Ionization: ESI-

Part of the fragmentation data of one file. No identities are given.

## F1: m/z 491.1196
<peaks>
111.0097	2
121.0309	2
137.0260	8
139.0055	3
141.0211	6
153.0220	3
165.0218	8
165.9941	3
181.0177	3
182.0253	100
</peaks>

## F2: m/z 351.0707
<peaks>
101.0342	3
105.0342	21
145.0320	39
160.0187	100
161.0264	7
173.0185	3
188.0140	12
189.0227	31
</peaks>

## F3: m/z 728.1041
<peaks>
158.0467	3
171.9523	2
173.0305	35
229.9757	24
230.9778	7
245.9669	33
246.9755	3
271.9833	2
272.9969	5
286.9694	9
287.9850	32
288.9775	4
299.9765	9
300.9865	10
313.9791	3
315.9608	5
373.0156	3
374.0222	4
389.0039	3
390.0144	14
391.0242	21
401.9919	4
402.9992	100
450.0512	4
565.0674	26
</peaks>

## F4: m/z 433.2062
<peaks>
153.0992	44
173.0207	100
175.0389	51
230.9763	70
242.0137	44
</peaks>

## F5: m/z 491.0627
<peaks>
113.0254	14
141.0220	100
145.0299	49
153.0207	54
173.0279	80
175.0457	19
177.0245	53
181.0197	30
195.0517	27
205.0253	30
211.0472	15
217.0585	50
219.0588	42
223.0457	28
231.0452	49
237.0603	15
239.0345	15
245.0627	25
248.0519	20
261.0570	19
262.0361	21
263.0416	71
273.0501	17
281.0515	15
289.0290	70
305.0564	57
317.0486	14
335.0710	14
</peaks>

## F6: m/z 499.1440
<peaks>
101.0240	4
127.0581	6
143.0520	10
155.0548	3
159.0480	12
171.0475	69
173.0274	49
173.0621	14
186.0363	6
187.0440	98
198.0381	4
199.0426	67
211.0449	4
215.0377	8
216.0468	100
229.0536	5
246.0594	21
</peaks>

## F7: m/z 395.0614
<peaks>
107.0165	5
109.0012	3
109.0348	14
111.0122	17
117.1591	3
123.0526	5
135.0073	3
135.0215	4
136.9907	16
137.0317	12
139.0088	9
139.0461	3
153.0240	100
153.1332	2
159.0487	3
161.0313	6
163.0424	3
165.0282	3
177.0229	7
179.0402	5
181.0162	20
181.1770	4
187.0397	3
203.0393	2
274.0525	2
</peaks>

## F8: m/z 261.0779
<peaks>
261.0865	100
</peaks>

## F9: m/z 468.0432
<peaks>
107.0168	17
123.0056	17
124.0163	19
125.0251	100
138.0386	3
145.0345	14
153.0190	3
161.0243	4
165.0209	5
169.0160	42
173.0254	12
177.0237	4
185.0286	4
189.0232	7
191.0386	3
195.0439	7
201.0235	11
203.0394	6
217.0191	4
222.0348	9
229.0202	15
245.0142	4
257.0165	9
273.0067	3
275.0263	5
284.0036	6
299.9933	5
301.0012	46
</peaks>

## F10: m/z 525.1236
<peaks>
139.0253	3
145.0286	4
171.0367	4
173.0271	100
183.1292	4
186.0361	18
187.0411	29
189.0436	88
199.0452	4
200.0566	3
213.0230	19
213.9971	3
214.0312	12
215.0103	11
215.0392	37
227.0405	6
241.0168	10
241.0501	4
241.1232	3
242.0253	13
243.0336	30
244.0026	4
255.0347	11
272.0403	34
283.0284	17
301.0429	74
345.0684	7
362.0709	23
</peaks>

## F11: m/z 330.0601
<peaks>
101.0424	12
124.0206	5
125.0238	9
129.0379	33
141.0352	6
143.0567	6
145.0331	54
151.0047	5
155.0391	14
157.0309	5
158.0450	35
159.0460	8
167.0388	15
168.0231	18
168.0458	12
170.0572	7
171.0385	6
172.0399	30
183.0338	100
183.1847	5
185.0550	21
196.0424	46
198.0651	5
214.0614	13
225.1136	4
</peaks>

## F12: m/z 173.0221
<peaks>
101.0441	23
145.0312	100
</peaks>

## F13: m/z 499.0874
<peaks>
137.0254	13
141.0238	45
145.0309	45
153.0228	53
165.0239	19
173.0273	100
177.0146	12
179.0523	23
181.0186	30
183.0398	34
195.0441	51
207.0494	34
209.0619	15
211.0443	31
219.0306	16
223.0391	73
232.0589	17
235.0373	22
237.0633	25
239.0373	35
248.0565	26
251.0354	49
261.0647	17
265.0578	16
277.0586	18
279.0741	16
291.0723	17
499.0941	13
</peaks>

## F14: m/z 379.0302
<peaks>
105.0353	13
107.0152	9
107.0512	19
109.0326	16
111.0105	22
113.0226	8
121.0288	10
122.0420	23
135.0145	18
136.9935	14
137.0279	48
137.1293	8
141.0243	40
150.1211	11
151.0431	15
153.0277	25
161.0301	28
161.0635	13
163.0084	30
165.0235	20
167.0387	17
179.0396	100
187.0479	21
189.0214	9
190.0309	13
195.0394	15
205.0282	12
292.8236	9
</peaks>

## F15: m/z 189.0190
<peaks>
104.0282	3
116.0273	2
117.0368	100
132.0210	6
132.0331	5
160.0164	5
160.0267	6
161.0207	4
161.0321	11
</peaks>

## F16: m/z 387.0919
<peaks>
108.0251	2
109.0325	3
110.0022	14
111.0085	6
121.0341	7
123.0120	2
136.9910	4
137.0278	24
139.0054	20
141.0220	10
153.0241	13
165.0243	16
166.0027	11
181.0189	16
182.0265	100
292.8189	4
</peaks>

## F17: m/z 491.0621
<peaks>
113.0277	12
141.0231	100
145.0337	47
153.0233	49
173.0290	87
175.0442	15
177.0247	54
181.0189	20
195.0509	26
203.0424	16
205.0235	15
211.0447	17
217.0569	32
219.0494	39
223.0479	22
231.0404	13
237.0593	18
239.0413	17
245.0507	22
252.0497	13
261.0557	19
262.0377	16
263.0433	59
273.0510	13
281.0526	13
289.0324	27
305.0561	54
335.0636	15
</peaks>

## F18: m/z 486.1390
<peaks>
101.0361	4
113.0224	5
120.0415	25
122.0609	19
138.0598	62
145.0323	34
173.0269	100
181.0659	9
</peaks>

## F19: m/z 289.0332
<peaks>
103.0196	67
115.0209	8
116.0264	20
117.0349	21
129.0359	9
130.0432	4
131.0158	44
143.0196	5
145.0331	2
146.0405	4
156.0238	10
158.0001	4
158.0398	18
159.0124	23
159.0483	11
160.0177	4
161.0297	3
174.0276	3
174.0390	3
184.0179	3
185.0265	3
187.0072	100
201.0583	4
202.0295	2
</peaks>

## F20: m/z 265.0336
<peaks>
107.0134	100
107.0570	5
111.0075	19
113.0362	6
119.0472	8
121.0336	8
123.0434	12
124.0177	25
135.0099	8
136.9897	18
137.0287	21
139.0054	29
141.0319	5
149.0265	11
150.0353	13
151.0021	24
153.0151	27
165.0186	28
166.9999	5
167.0379	8
178.9972	13
181.0125	13
191.0390	6
</peaks>

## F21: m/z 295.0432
<peaks>
105.0386	11
107.0201	100
111.0101	29
113.0239	7
119.0508	9
121.0304	11
123.0057	8
123.0420	7
124.0164	32
133.0315	7
135.0107	15
136.9929	33
137.0239	37
139.0077	23
141.0274	18
149.0260	10
150.0323	10
151.0091	8
152.0110	18
153.0206	85
165.0219	39
167.0362	20
175.0394	7
177.0250	6
179.0007	23
181.0167	48
191.0334	12
209.0170	16
</peaks>

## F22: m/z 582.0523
<peaks>
111.0105	5
136.9943	3
137.0265	4
138.0205	53
148.0450	5
152.0417	4
153.0215	100
163.0368	3
164.0387	9
165.0230	7
177.0262	5
180.0336	4
181.0085	7
192.0322	16
205.0286	11
205.0511	6
208.0316	8
221.0078	5
231.0341	6
233.0250	8
235.0323	6
246.0459	3
248.0603	5
249.0374	4
261.0096	20
274.0379	16
292.0475	6
320.0454	16
</peaks>

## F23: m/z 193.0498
<peaks>
133.0264	100
</peaks>

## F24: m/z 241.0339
<peaks>
103.0218	59
109.0315	100
</peaks>

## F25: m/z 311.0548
<peaks>
105.0357	2
117.0365	100
118.0698	7
129.0327	10
135.0408	21
145.0285	3
159.0449	13
159.0990	7
161.0304	9
163.0376	4
182.0429	5
195.0391	5
198.0783	4
</peaks>

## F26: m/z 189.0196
<peaks>
105.0347	34
160.0210	100
161.0285	10
</peaks>

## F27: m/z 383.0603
<peaks>
111.0102	2
123.0473	6
125.0245	19
137.0264	10
141.0153	4
149.0258	25
151.0052	38
153.0250	4
165.0211	8
167.0377	100
181.0199	11
195.0348	18
209.0498	2
221.0119	3
</peaks>

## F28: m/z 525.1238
<peaks>
100.0067	3
114.1304	2
159.0521	2
171.0472	3
173.0273	100
186.0369	18
187.0484	13
189.0431	80
197.0653	3
199.0473	3
213.0234	16
214.0303	5
215.0406	39
227.0387	7
241.0197	7
242.0273	9
243.0340	24
255.0349	7
272.0363	46
283.0304	5
301.0396	47
336.9220	3
345.0743	5
362.0699	28
</peaks>

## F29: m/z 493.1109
<peaks>
117.0368	52
118.0455	27
119.0524	41
141.0348	56
145.0350	100
145.0688	18
185.0281	67
199.0439	11
</peaks>

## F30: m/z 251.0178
<peaks>
108.0222	47
109.0290	100
119.0169	29
136.0128	27
137.0243	42
151.0465	28
161.0192	71
163.0053	31
</peaks>

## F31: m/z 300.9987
<peaks>
101.0414	15
105.0354	12
115.0199	15
116.0309	20
117.0323	59
127.0200	8
129.0360	20
132.0261	56
133.0267	16
143.0178	16
144.0262	28
145.0308	100
156.0223	23
160.0201	27
161.0300	27
171.0060	17
172.0196	68
184.0160	13
185.0321	8
188.0139	8
189.0212	15
199.0076	19
200.0120	56
216.0090	27
227.0048	7
228.0126	16
244.0091	7
284.0085	8
</peaks>

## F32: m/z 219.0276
<peaks>
145.0278	100
</peaks>

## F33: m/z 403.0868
<peaks>
109.0267	2
124.0203	5
125.0250	9
135.0423	2
137.0270	5
151.0069	4
151.0424	11
153.0216	21
167.0368	14
179.0374	8
180.0101	9
195.0341	13
196.0415	100
</peaks>

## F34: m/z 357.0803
<peaks>
110.0373	2
123.0104	4
125.0281	2
137.0261	45
138.0339	100
145.0317	3
149.0269	5
151.0059	5
165.0181	2
166.0299	13
194.0232	7
</peaks>

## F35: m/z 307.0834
<peaks>
105.0360	49
109.0633	57
117.0426	33
124.0158	39
125.0620	41
150.0359	97
159.0387	39
161.0251	49
192.0485	42
201.2142	100
229.8535	53
292.8251	32
</peaks>

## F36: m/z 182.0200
<peaks>
181.0188	13
182.0253	100
</peaks>

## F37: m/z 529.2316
<peaks>
101.0243	13
113.0245	3
145.0304	17
153.0262	4
163.0162	3
173.0330	16
173.1079	3
182.0310	9
193.0643	6
195.0342	9
264.0954	10
269.2153	8
269.2462	5
285.0326	3
285.0624	4
287.2281	100
287.3036	7
317.1118	4
329.2432	4
339.0914	4
367.1966	5
387.3036	4
420.1732	4
431.2505	6
431.2723	9
449.2859	92
450.2555	6
450.2913	6
</peaks>

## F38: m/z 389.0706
<peaks>
107.0153	6
108.0225	12
110.0005	8
124.0174	44
136.0232	7
136.9866	5
139.0042	7
152.0126	100
164.0103	3
165.9936	4
180.0037	6
181.0195	6
182.0264	19
208.0065	42
226.0235	2
</peaks>

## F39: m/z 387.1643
<peaks>
107.0110	6
108.0225	15
110.0004	6
124.0180	47
136.0179	11
136.9899	6
139.0042	4
140.0190	3
152.0136	100
164.0145	2
165.0141	3
165.9857	8
180.0089	23
181.0129	4
182.0254	18
208.0066	51
226.0175	5
256.0433	3
292.8237	4
</peaks>

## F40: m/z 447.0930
<peaks>
107.0183	4
133.0316	7
151.0076	6
199.0411	3
211.0383	3
227.0381	3
256.0438	5
284.0402	100
</peaks>

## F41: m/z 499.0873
<peaks>
137.0247	11
141.0237	38
145.0341	36
153.0187	24
165.0260	18
167.0294	8
173.0264	71
179.0463	26
181.0177	22
187.0459	11
195.0474	83
207.0690	12
208.0574	17
209.0599	9
211.0358	33
219.0375	16
221.0649	14
223.0385	100
235.0396	14
237.0600	20
239.0419	22
247.0460	28
248.0525	9
251.0388	79
261.0506	11
263.0378	14
264.0485	10
265.0529	9
</peaks>

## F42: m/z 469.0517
<peaks>
107.0155	13
123.0105	16
124.0176	28
125.0249	100
145.0330	4
151.0064	2
153.0221	2
169.0173	51
173.0290	6
195.0499	12
211.0413	2
223.0454	2
</peaks>

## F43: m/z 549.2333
<peaks>
101.0213	2
133.0326	16
135.0454	10
137.0474	3
161.0285	100
179.0381	4
</peaks>

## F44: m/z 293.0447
<peaks>
137.0402	4
138.0409	7
138.0520	18
166.0433	22
193.0307	100
222.0348	3
</peaks>

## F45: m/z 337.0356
<peaks>
101.0403	6
113.0423	3
125.0405	5
129.0346	3
138.0477	17
141.0359	8
145.0310	74
153.0346	3
166.0452	32
169.0348	16
173.0266	31
179.0531	3
193.0309	100
194.0421	5
197.0286	6
199.0452	4
208.0601	4
222.0454	18
236.0509	3
237.0598	5
250.0358	2
265.0551	3
278.0257	5
292.8172	2
</peaks>

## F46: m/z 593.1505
<peaks>
117.0322	2
135.0462	2
161.0303	3
163.0439	3
191.0376	4
203.0368	2
233.0512	2
251.0667	2
282.0569	10
295.0707	7
296.0757	14
297.0829	45
307.0657	11
311.0651	8
319.0642	2
323.0640	16
325.0801	28
335.0627	5
337.0831	9
351.0653	3
353.0757	100
365.0750	15
383.0877	49
395.0876	5
413.0957	4
473.1187	7
</peaks>

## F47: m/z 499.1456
<peaks>
129.0351	2
145.0310	2
159.0474	3
173.0271	8
174.0345	100
187.0431	3
</peaks>

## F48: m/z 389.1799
<peaks>
101.0232	53
123.0834	100
230.0478	46
271.0482	45
292.8217	51
309.8306	42
</peaks>

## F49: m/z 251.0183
<peaks>
105.0294	33
107.0159	21
107.0517	55
108.0212	27
109.0312	100
119.0142	18
123.0012	11
135.0164	26
136.0059	27
136.0190	52
137.9147	10
145.1072	11
151.0457	45
161.0281	42
163.0042	31
164.0107	25
165.0238	25
179.0321	37
207.0262	13
207.0369	44
</peaks>

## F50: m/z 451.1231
<peaks>
145.0320	16
159.0468	29
167.0513	9
171.0460	13
173.0290	100
173.0621	11
175.0432	15
183.0473	8
185.0560	9
186.0352	31
187.0424	63
195.0479	7
197.0659	5
199.0409	36
201.0597	16
208.0549	5
211.0420	43
213.0228	6
215.0370	20
223.0424	6
225.0607	7
227.0433	11
229.0539	37
241.0564	21
244.0368	12
253.0452	8
271.0675	15
289.0804	12
</peaks>

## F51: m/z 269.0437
<peaks>
107.0151	13
117.0141	54
117.0357	100
</peaks>
